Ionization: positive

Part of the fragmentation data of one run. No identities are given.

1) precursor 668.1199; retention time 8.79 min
Small: 157.124, 175.126, 217.084, 234.180, 251.159, 253.103, 397.299, 498.202, 505.329, 609.384, 664.584, 666.365, 666.473 | Large: 99.080, 184.073, 389.250, 665.496, 668.118

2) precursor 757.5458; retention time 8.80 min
Small: 115.075, 133.084, 147.099, 173.117, 184.072, 279.082, 557.375, 593.190, 753.232, 753.274, 753.539, 754.427, 754.569, 754.600, 754.985, 755.503, 755.555 | Large: 757.544

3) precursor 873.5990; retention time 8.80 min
Small: 114.054, 115.076, 117.090, 158.124, 175.134, 198.080, 485.319, 621.240, 768.410, 796.856, 817.586, 852.611, 869.656, 870.631, 870.684, 871.118, 871.623 | Large: 873.604

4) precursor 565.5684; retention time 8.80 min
Small: 100.111, 121.103, 157.123, 255.219, 283.274, 293.147, 299.303, 300.309, 309.326, 311.313, 312.315, 327.335, 328.339, 330.291, 521.483 | Large: 282.279, 310.313, 565.569

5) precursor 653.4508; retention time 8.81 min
Small: 87.041, 117.091, 137.111, 233.172, 264.259, 265.265, 290.723, 316.181, 371.232, 387.220, 401.232, 419.214, 504.321, 628.325, 637.397, 651.412, 651.471 | Large: 653.444

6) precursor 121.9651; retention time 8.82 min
Small: 103.954, 113.960 | Large: 121.966

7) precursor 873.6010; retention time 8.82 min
Small: 117.097, 157.118, 195.152, 255.187, 389.256, 390.256, 563.368, 583.449, 622.411, 679.470, 706.094, 837.649, 839.569, 869.635, 870.602, 871.112, 871.627 | Large: 873.605

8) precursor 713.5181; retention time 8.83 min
Small: 108.085, 117.094, 175.131, 227.197, 233.178, 253.152, 331.676, 350.230, 387.242, 513.342, 521.328, 590.053, 655.245, 710.657, 711.350, 711.472, 711.552 | Large: 713.519

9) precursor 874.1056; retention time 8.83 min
Small: 159.147, 175.134, 233.178, 367.184, 399.323, 563.380, 588.627, 737.497, 765.453, 795.550, 853.584, 869.657, 870.982, 871.122, 871.614, 872.131, 872.591 | Large: 874.102

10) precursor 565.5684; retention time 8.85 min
Small: 113.071, 117.089, 137.106, 217.189, 255.226, 281.297, 283.281, 299.306, 300.310, 309.326, 311.315, 327.333, 373.255, 520.479, 563.446 | Large: 282.278, 310.311, 565.568

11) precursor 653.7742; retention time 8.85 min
Small: 108.086, 113.074, 200.026, 264.267, 313.280, 360.754, 424.288, 447.281, 461.322, 475.308, 505.391, 577.350, 648.558, 650.905, 651.488, 651.545 | Large: 401.231, 653.770

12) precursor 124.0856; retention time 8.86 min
Small: 80.056, 83.059 | Large: 124.087

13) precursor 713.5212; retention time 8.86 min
Small: 108.082, 115.078, 179.102, 263.820, 377.124, 401.246, 421.258, 439.788, 449.272, 653.432, 708.349, 709.531, 710.512, 710.602, 711.461, 711.533, 711.577 | Large: 713.517

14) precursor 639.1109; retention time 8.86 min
Large: 117.092, 133.088, 172.109, 176.135, 195.804, 196.134, 211.098, 233.169, 283.254, 347.192, 427.247, 427.304, 553.120, 621.410, 635.447, 636.456, 637.464, 637.508

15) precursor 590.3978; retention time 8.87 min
Small: 153.007, 188.023, 247.829, 277.827, 302.205, 310.308, 319.193, 433.309, 458.313, 475.178, 477.299, 545.396, 587.333, 587.416, 588.309 | Large: 587.552, 588.554, 590.402

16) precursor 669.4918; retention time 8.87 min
Small: 99.076, 108.084, 215.145, 219.175, 223.084, 233.894, 238.820, 278.176, 306.865, 327.900, 364.906, 371.238, 497.814, 507.262, 585.378, 667.441, 667.504 | Large: 669.488

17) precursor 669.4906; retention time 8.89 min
Small: 117.090, 147.104, 175.133, 177.112, 221.147, 227.124, 250.023, 302.210, 456.464, 525.354, 577.396, 649.548, 653.418, 666.458, 666.662, 666.971, 667.511 | Large: 669.491

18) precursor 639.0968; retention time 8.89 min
Small: 101.095, 102.073, 149.098, 155.076, 195.146, 264.268, 270.176, 285.158, 325.198, 379.111, 447.292, 538.866, 609.065, 635.495, 637.343, 637.409, 637.515 | Large: 639.091

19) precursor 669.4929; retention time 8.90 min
Small: 81.029, 167.130, 171.112, 186.125, 229.829, 291.190, 298.184, 299.303, 324.655, 333.822, 384.840, 469.315, 518.332, 552.284, 624.088, 666.468, 667.517 | Large: 669.491

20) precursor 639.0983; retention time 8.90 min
Small: 89.060, 108.084, 115.075, 166.122, 169.106, 194.118, 215.147, 227.011, 264.269, 316.980, 338.322, 383.223, 427.207, 559.334, 570.290, 637.393, 637.446 | Large: 639.103

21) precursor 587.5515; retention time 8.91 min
Small: 89.063, 115.077, 117.080, 125.090, 184.067, 243.942, 299.227, 305.175, 310.321, 361.316, 473.254, 475.988, 584.456, 585.396 | Large: 558.014, 585.467, 586.044, 587.548

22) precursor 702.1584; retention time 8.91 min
Large: 99.079, 157.087, 177.125, 196.066, 235.163, 467.313, 516.293, 537.298, 643.456, 681.540, 698.431, 698.589, 698.989, 699.485, 699.529, 700.487, 700.570, 702.156

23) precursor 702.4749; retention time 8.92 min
Small: 100.074, 195.143, 206.148, 214.138, 280.188, 326.216, 379.235, 403.291, 505.333, 598.379, 609.350, 691.449, 699.451, 699.670, 700.500, 700.608 | Large: 699.533, 702.474

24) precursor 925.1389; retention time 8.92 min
Small: 227.922, 229.923, 677.991, 920.692, 921.626, 923.021 | Large: 922.009, 925.148

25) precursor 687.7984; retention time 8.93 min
Small: 89.060, 101.094, 108.087, 117.088, 137.108, 175.133, 185.133, 195.801, 233.168, 249.175, 371.242, 401.228, 633.445, 684.471, 684.976, 685.441 | Large: 685.527, 687.795

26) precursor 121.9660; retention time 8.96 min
Small: 98.949 | Large: 121.967

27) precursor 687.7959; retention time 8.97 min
Small: 108.086, 111.047, 117.095, 175.133, 219.063, 243.176, 267.833, 429.258, 438.282, 521.337, 608.405, 684.479, 684.525, 685.359, 685.496, 685.836, 686.143 | Large: 687.799

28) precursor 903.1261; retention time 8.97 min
Small: 99.079, 115.075, 117.090, 137.105, 262.195, 271.213, 291.214, 300.221, 320.231, 361.333, 465.348, 561.377, 899.587, 899.683, 900.649, 901.542, 901.610 | Large: 903.122

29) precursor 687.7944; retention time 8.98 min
Small: 87.044, 108.084, 115.075, 166.128, 173.138, 264.186, 328.857, 405.241, 419.178, 429.258, 453.310, 649.007, 671.311, 684.459, 685.416, 685.484, 685.525 | Large: 687.792

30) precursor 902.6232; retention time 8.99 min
Small: 109.087, 115.075, 117.089, 123.089, 204.152, 255.173, 360.742, 377.192, 515.334, 564.401, 749.634, 768.829, 823.039, 835.299, 843.887, 900.138, 900.641 | Large: 902.625
